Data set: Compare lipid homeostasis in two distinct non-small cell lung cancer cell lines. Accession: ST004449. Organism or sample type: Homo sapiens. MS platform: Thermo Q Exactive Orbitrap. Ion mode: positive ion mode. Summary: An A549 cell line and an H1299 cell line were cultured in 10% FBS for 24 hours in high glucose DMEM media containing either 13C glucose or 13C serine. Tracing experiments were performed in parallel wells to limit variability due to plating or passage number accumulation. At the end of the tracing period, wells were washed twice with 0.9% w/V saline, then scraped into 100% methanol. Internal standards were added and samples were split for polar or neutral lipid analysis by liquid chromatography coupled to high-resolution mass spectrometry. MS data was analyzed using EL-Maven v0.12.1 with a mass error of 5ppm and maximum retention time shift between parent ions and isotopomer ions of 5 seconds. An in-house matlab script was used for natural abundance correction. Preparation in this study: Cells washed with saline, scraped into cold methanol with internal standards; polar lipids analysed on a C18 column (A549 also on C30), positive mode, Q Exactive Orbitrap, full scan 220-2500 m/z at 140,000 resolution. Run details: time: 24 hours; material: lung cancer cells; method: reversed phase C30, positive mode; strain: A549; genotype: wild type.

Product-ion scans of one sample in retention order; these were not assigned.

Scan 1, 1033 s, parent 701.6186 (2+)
| m/z | rel. int. |
|---|---|
| 105.0697 | 19 |
| 117.0697 | 12 |
| 131.0853 | 17 |
| 145.1012 | 6 |
| 355.2986 | 13 |
| 367.2993 | 5 |
| 384.3254 | 100 |
| 401.3521 | 46 |
| 665.5959 | 6 |

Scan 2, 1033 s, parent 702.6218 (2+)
| m/z | rel. int. |
|---|---|
| 105.0697 | 50 |
| 106.0731 | 8 |
| 117.0698 | 20 |
| 118.0730 | 5 |
| 122.0963 | 7 |
| 131.0854 | 29 |
| 132.0885 | 5 |
| 143.0851 | 5 |
| 145.1008 | 11 |
| 159.1166 | 6 |
| 173.1325 | 5 |
| 184.0729 | 6 |
| 187.1476 | 5 |
| 201.1631 | 4 |
| 355.2988 | 12 |
| 356.3022 | 13 |
| 358.3092 | 30 |
| 367.2979 | 5 |
| 368.3004 | 6 |
| 375.3354 | 8 |
| 384.3253 | 89 |
| 385.3286 | 100 |
| 386.3415 | 17 |
| 401.3522 | 39 |
| 402.3557 | 41 |
| 666.6006 | 10 |

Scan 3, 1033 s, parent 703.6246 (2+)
| m/z | rel. int. |
|---|---|
| 86.0963 | 8 |
| 184.0732 | 100 |

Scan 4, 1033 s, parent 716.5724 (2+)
| m/z | rel. int. |
|---|---|
| 86.0961 | 8 |
| 105.0698 | 41 |
| 117.0695 | 6 |
| 131.0855 | 9 |
| 184.0732 | 100 |
| 185.0765 | 9 |
| 355.2981 | 7 |
| 384.3254 | 47 |
| 386.3410 | 89 |
| 401.3519 | 22 |
| 403.3675 | 18 |
| 667.6122 | 7 |

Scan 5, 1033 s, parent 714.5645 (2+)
| m/z | rel. int. |
|---|---|
| 86.0963 | 7 |
| 184.0732 | 100 |
| 185.0768 | 8 |

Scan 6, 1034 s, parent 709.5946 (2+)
| m/z | rel. int. |
|---|---|
| 86.0963 | 7 |
| 184.0732 | 100 |

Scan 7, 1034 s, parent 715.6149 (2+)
| m/z | rel. int. |
|---|---|
| 86.0963 | 8 |
| 184.0731 | 100 |
| 185.0764 | 4 |

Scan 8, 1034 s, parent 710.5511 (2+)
| m/z | rel. int. |
|---|---|
| 86.0964 | 8 |
| 100.1120 | 20 |
| 184.0732 | 100 |
| 185.0768 | 10 |
| 364.3558 | 5 |
| 366.3723 | 6 |
| 381.3833 | 25 |
| 383.3988 | 22 |
| 647.6443 | 23 |

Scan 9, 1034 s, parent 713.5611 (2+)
| m/z | rel. int. |
|---|---|
| 86.0962 | 6 |
| 184.0731 | 100 |

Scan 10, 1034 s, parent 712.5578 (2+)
| m/z | rel. int. |
|---|---|
| 86.0963 | 7 |
| 184.0732 | 100 |
| 185.0766 | 8 |

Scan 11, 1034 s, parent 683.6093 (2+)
| m/z | rel. int. |
|---|---|
| 83.0855 | 6 |
| 100.1120 | 55 |
| 101.1153 | 17 |
| 105.0698 | 52 |
| 117.0698 | 16 |
| 117.1382 | 13 |
| 122.0963 | 8 |
| 131.0853 | 19 |
| 143.0855 | 4 |
| 145.1010 | 7 |
| 201.1632 | 4 |
| 215.1792 | 4 |
| 355.2987 | 14 |
| 364.3570 | 8 |
| 365.3609 | 16 |
| 366.3626 | 10 |
| 381.3837 | 33 |
| 382.3862 | 72 |
| 382.4354 | 4 |
| 383.3894 | 55 |
| 384.3252 | 100 |
| 386.3407 | 22 |
| 401.3526 | 34 |
| 647.6343 | 77 |

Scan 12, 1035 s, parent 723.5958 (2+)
| m/z | rel. int. |
|---|---|
| 86.0963 | 9 |
| 184.0732 | 100 |
| 723.5898 | 12 |

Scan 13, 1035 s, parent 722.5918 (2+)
| m/z | rel. int. |
|---|---|
| 86.0964 | 8 |
| 184.0732 | 100 |
| 185.0768 | 11 |

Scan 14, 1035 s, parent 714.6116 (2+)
| m/z | rel. int. |
|---|---|
| 86.0963 | 7 |
| 184.0731 | 100 |
| 185.0767 | 7 |

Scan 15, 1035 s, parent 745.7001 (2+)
| m/z | rel. int. |
|---|---|
| 60.0809 | 14 |
| 86.0964 | 9 |
| 105.0698 | 34 |
| 106.0731 | 6 |
| 117.0701 | 4 |
| 122.0962 | 5 |
| 131.0852 | 7 |
| 184.0732 | 100 |
| 355.2991 | 4 |
| 384.3257 | 23 |
| 385.3291 | 27 |
| 386.3410 | 38 |
| 387.3444 | 50 |
| 401.3531 | 14 |
| 402.3560 | 10 |
| 403.3683 | 10 |
| 404.3706 | 12 |
| 668.6141 | 7 |

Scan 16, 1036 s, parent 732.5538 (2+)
| m/z | rel. int. |
|---|---|
| 86.0963 | 7 |
| 105.0698 | 43 |
| 106.0730 | 13 |
| 117.0697 | 5 |
| 122.0964 | 7 |
| 131.0855 | 8 |
| 132.0889 | 5 |
| 184.0733 | 100 |
| 356.3022 | 6 |
| 384.3256 | 21 |
| 385.3290 | 38 |
| 386.3375 | 47 |
| 387.3446 | 65 |
| 388.3478 | 42 |
| 401.3521 | 13 |
| 402.3554 | 20 |
| 403.3631 | 18 |
| 404.3717 | 15 |
| 405.3744 | 10 |
| 669.6159 | 8 |

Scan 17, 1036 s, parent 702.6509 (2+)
| m/z | rel. int. |
|---|---|
| 105.0698 | 52 |
| 106.0733 | 6 |
| 117.0698 | 22 |
| 122.0965 | 9 |
| 131.0855 | 27 |
| 132.0887 | 5 |
| 145.1011 | 10 |
| 173.1323 | 5 |
| 187.1479 | 5 |
| 355.2993 | 13 |
| 356.3026 | 13 |
| 358.3100 | 37 |
| 367.2999 | 4 |
| 375.3373 | 8 |
| 384.3255 | 99 |
| 385.3289 | 100 |
| 386.3414 | 12 |
| 401.3523 | 44 |
| 402.3556 | 48 |
| 666.5988 | 13 |

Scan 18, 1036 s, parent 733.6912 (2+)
| m/z | rel. int. |
|---|---|
| 86.0963 | 7 |
| 105.0697 | 11 |
| 106.0730 | 5 |
| 184.0733 | 100 |
| 185.0768 | 13 |
| 384.3255 | 5 |
| 385.3291 | 10 |
| 386.3342 | 12 |
| 387.3428 | 18 |
| 388.3480 | 15 |
| 389.3511 | 8 |
| 402.3554 | 5 |
| 403.3593 | 5 |
| 404.3694 | 4 |

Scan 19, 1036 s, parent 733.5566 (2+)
| m/z | rel. int. |
|---|---|
| 86.0963 | 8 |
| 105.0697 | 13 |
| 106.0730 | 7 |
| 184.0732 | 100 |
| 185.0769 | 12 |
| 384.3255 | 5 |
| 385.3289 | 15 |
| 386.3345 | 18 |
| 387.3434 | 23 |
| 388.3477 | 20 |
| 389.3510 | 8 |
| 402.3547 | 6 |
| 403.3601 | 6 |
| 404.3692 | 6 |
| 405.3746 | 5 |

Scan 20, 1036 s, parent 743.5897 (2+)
| m/z | rel. int. |
|---|---|
| 58.0653 | 6 |
| 59.0606 | 6 |
| 86.0963 | 10 |
| 184.0732 | 100 |

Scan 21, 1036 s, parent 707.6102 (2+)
| m/z | rel. int. |
|---|---|
| 86.0964 | 6 |
| 184.0732 | 100 |
| 185.0768 | 12 |
| 707.6052 | 21 |

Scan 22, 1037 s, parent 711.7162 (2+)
| m/z | rel. int. |
|---|---|
| 86.0964 | 7 |
| 100.1121 | 10 |
| 184.0733 | 100 |
| 185.0770 | 5 |
| 381.3838 | 7 |
| 382.3863 | 8 |
| 383.3987 | 6 |
| 384.4022 | 7 |
| 648.6481 | 12 |

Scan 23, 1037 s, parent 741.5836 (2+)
| m/z | rel. int. |
|---|---|
| 86.0963 | 9 |
| 184.0733 | 100 |

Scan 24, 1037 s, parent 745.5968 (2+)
| m/z | rel. int. |
|---|---|
| 60.0810 | 7 |
| 86.0964 | 8 |
| 105.0699 | 12 |
| 184.0733 | 100 |
| 185.0768 | 4 |
| 384.3253 | 10 |
| 385.3295 | 12 |
| 386.3412 | 19 |
| 387.3447 | 20 |
| 401.3518 | 5 |
| 402.3566 | 6 |
| 403.3675 | 5 |
| 404.3714 | 6 |

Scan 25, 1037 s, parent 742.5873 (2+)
| m/z | rel. int. |
|---|---|
| 58.0653 | 12 |
| 86.0963 | 8 |
| 184.0732 | 100 |
| 185.0766 | 7 |
| 384.3261 | 8 |
| 386.3409 | 11 |

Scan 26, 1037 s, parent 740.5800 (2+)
| m/z | rel. int. |
|---|---|
| 86.0963 | 8 |
| 184.0733 | 100 |
| 185.0771 | 7 |

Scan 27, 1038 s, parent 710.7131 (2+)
| m/z | rel. int. |
|---|---|
| 86.0963 | 7 |
| 100.1120 | 25 |
| 117.1386 | 5 |
| 184.0733 | 100 |
| 185.0770 | 9 |
| 364.3565 | 6 |
| 366.3726 | 7 |
| 381.3835 | 29 |
| 383.3992 | 27 |
| 647.6443 | 33 |

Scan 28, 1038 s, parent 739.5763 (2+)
| m/z | rel. int. |
|---|---|
| 86.0963 | 8 |
| 184.0733 | 100 |
| 185.0768 | 5 |

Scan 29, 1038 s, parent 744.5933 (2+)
| m/z | rel. int. |
|---|---|
| 60.0809 | 10 |
| 86.0964 | 8 |
| 105.0698 | 20 |
| 131.0854 | 5 |
| 184.0732 | 100 |
| 185.0768 | 9 |
| 355.2993 | 5 |
| 384.3256 | 30 |
| 386.3412 | 53 |
| 401.3521 | 17 |
| 403.3678 | 13 |
| 667.6166 | 5 |

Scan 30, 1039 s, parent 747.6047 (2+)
| m/z | rel. int. |
|---|---|
| 86.0963 | 7 |
| 105.0699 | 12 |
| 117.0699 | 8 |
| 131.0855 | 11 |
| 145.1009 | 4 |
| 184.0733 | 100 |
| 185.0764 | 5 |
| 355.2983 | 6 |
| 356.3022 | 8 |
| 384.3256 | 40 |
| 385.3289 | 49 |
| 401.3521 | 23 |
| 402.3555 | 28 |
| 666.5992 | 13 |

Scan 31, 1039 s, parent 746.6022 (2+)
| m/z | rel. int. |
|---|---|
| 105.0698 | 17 |
| 117.0698 | 10 |
| 122.0963 | 4 |
| 131.0854 | 14 |
| 145.1012 | 6 |
| 184.0733 | 42 |
| 185.0767 | 5 |
| 355.2991 | 14 |
| 367.2997 | 4 |
| 384.3256 | 100 |
| 401.3522 | 55 |
| 665.5972 | 16 |

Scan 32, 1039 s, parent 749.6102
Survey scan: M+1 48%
| m/z | rel. int. |
|---|---|
| 86.0963 | 7 |
| 184.0732 | 100 |

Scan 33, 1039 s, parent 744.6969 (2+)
| m/z | rel. int. |
|---|---|
| 60.0809 | 5 |
| 86.0963 | 7 |
| 105.0698 | 13 |
| 184.0733 | 100 |
| 185.0770 | 8 |
| 384.3256 | 21 |
| 386.3411 | 36 |
| 401.3524 | 10 |
| 403.3674 | 8 |

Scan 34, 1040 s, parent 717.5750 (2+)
| m/z | rel. int. |
|---|---|
| 86.0964 | 7 |
| 105.0698 | 12 |
| 124.9998 | 4 |
| 184.0733 | 100 |
| 185.0768 | 5 |
| 384.3257 | 10 |
| 385.3291 | 9 |
| 386.3418 | 13 |
| 387.3445 | 16 |
| 401.3524 | 4 |
| 402.3556 | 5 |

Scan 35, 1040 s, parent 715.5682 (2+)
| m/z | rel. int. |
|---|---|
| 86.0963 | 8 |
| 184.0732 | 100 |
| 185.0766 | 4 |

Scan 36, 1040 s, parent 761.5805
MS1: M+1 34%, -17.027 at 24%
| m/z | rel. int. |
|---|---|
| 86.0963 | 7 |
| 184.0732 | 100 |

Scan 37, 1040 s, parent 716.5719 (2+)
| m/z | rel. int. |
|---|---|
| 86.0964 | 8 |
| 105.0698 | 35 |
| 117.0696 | 5 |
| 122.0961 | 5 |
| 131.0855 | 6 |
| 184.0733 | 100 |
| 185.0767 | 7 |
| 355.3001 | 7 |
| 384.3258 | 44 |
| 386.3412 | 81 |
| 401.3518 | 19 |
| 403.3683 | 20 |
| 667.6123 | 6 |

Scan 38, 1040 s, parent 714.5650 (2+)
| m/z | rel. int. |
|---|---|
| 86.0963 | 7 |
| 184.0733 | 100 |
| 185.0768 | 5 |

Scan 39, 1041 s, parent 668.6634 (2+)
| m/z | rel. int. |
|---|---|
| 95.0856 | 7 |
| 100.1121 | 42 |
| 101.1153 | 20 |
| 105.0698 | 100 |
| 106.0732 | 20 |
| 117.0696 | 12 |
| 117.1385 | 8 |
| 118.1415 | 6 |
| 122.0964 | 8 |
| 131.0855 | 12 |
| 132.0890 | 6 |
| 145.1012 | 9 |
| 355.3002 | 5 |
| 356.3019 | 9 |
| 365.3610 | 5 |
| 366.3627 | 8 |
| 367.3731 | 8 |
| 368.3775 | 7 |
| 382.3863 | 24 |
| 383.3916 | 27 |
| 384.3257 | 23 |
| 384.3989 | 27 |
| 385.3295 | 34 |
| 385.4049 | 23 |
| 386.3408 | 49 |
| 386.4086 | 8 |
| 387.3449 | 75 |
| 650.6539 | 37 |

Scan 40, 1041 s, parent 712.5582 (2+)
| m/z | rel. int. |
|---|---|
| 86.0964 | 6 |
| 100.1121 | 4 |
| 184.0734 | 100 |
| 185.0763 | 5 |
| 649.6490 | 5 |

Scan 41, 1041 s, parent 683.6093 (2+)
| m/z | rel. int. |
|---|---|
| 100.1119 | 58 |
| 101.1152 | 21 |
| 105.0697 | 47 |
| 117.0698 | 21 |
| 117.1385 | 10 |
| 122.0959 | 6 |
| 131.0854 | 23 |
| 145.1012 | 8 |
| 187.1480 | 4 |
| 355.2987 | 18 |
| 364.3554 | 11 |
| 365.3600 | 19 |
| 366.3635 | 13 |
| 367.3009 | 6 |
| 381.3837 | 41 |
| 382.3863 | 90 |
| 383.3898 | 58 |
| 384.3257 | 100 |
| 386.3423 | 11 |
| 401.3519 | 29 |
| 647.6354 | 85 |

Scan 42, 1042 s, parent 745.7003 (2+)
| m/z | rel. int. |
|---|---|
| 86.0963 | 8 |
| 184.0732 | 100 |
| 185.0768 | 4 |
| 387.3445 | 5 |

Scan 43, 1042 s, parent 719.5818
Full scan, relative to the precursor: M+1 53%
| m/z | rel. int. |
|---|---|
| 86.0963 | 7 |
| 184.0733 | 100 |
| 185.0766 | 4 |

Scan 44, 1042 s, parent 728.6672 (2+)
| m/z | rel. int. |
|---|---|
| 86.0963 | 7 |
| 105.0698 | 35 |
| 117.0698 | 14 |
| 122.0963 | 7 |
| 124.9992 | 4 |
| 131.0852 | 22 |
| 145.1013 | 6 |
| 184.0733 | 100 |
| 185.0768 | 14 |
| 355.2981 | 11 |
| 367.3007 | 5 |
| 384.3255 | 93 |
| 386.3407 | 25 |
| 401.3522 | 42 |
| 401.3997 | 5 |
| 417.3440 | 6 |
| 665.5966 | 7 |
| 742.5451 | 4 |

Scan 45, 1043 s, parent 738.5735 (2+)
| m/z | rel. int. |
|---|---|
| 86.0963 | 8 |
| 184.0733 | 100 |
| 185.0769 | 5 |

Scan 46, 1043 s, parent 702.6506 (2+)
| m/z | rel. int. |
|---|---|
| 105.0698 | 39 |
| 106.0731 | 7 |
| 117.0698 | 18 |
| 122.0966 | 7 |
| 131.0854 | 24 |
| 132.0886 | 5 |
| 143.0856 | 4 |
| 145.1011 | 7 |
| 159.1169 | 5 |
| 355.2995 | 14 |
| 356.3022 | 13 |
| 358.3101 | 31 |
| 367.2979 | 6 |
| 368.3016 | 7 |
| 375.3364 | 10 |
| 384.3256 | 90 |
| 385.3289 | 100 |
| 401.3522 | 43 |
| 402.3555 | 46 |
| 666.6022 | 15 |

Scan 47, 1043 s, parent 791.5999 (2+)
| m/z | rel. int. |
|---|---|
| 86.0964 | 8 |
| 184.0732 | 100 |

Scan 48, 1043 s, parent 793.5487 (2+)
| m/z | rel. int. |
|---|---|
| 86.0963 | 10 |
| 124.9998 | 4 |
| 184.0733 | 100 |
| 652.5297 | 6 |

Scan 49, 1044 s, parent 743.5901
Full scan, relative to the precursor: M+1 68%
| m/z | rel. int. |
|---|---|
| 86.0963 | 7 |
| 184.0732 | 100 |
| 185.0771 | 4 |

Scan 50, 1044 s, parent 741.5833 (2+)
| m/z | rel. int. |
|---|---|
| 86.0963 | 7 |
| 184.0732 | 100 |

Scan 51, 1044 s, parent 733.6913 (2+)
| m/z | rel. int. |
|---|---|
| 86.0964 | 8 |
| 184.0732 | 100 |
| 185.0768 | 12 |
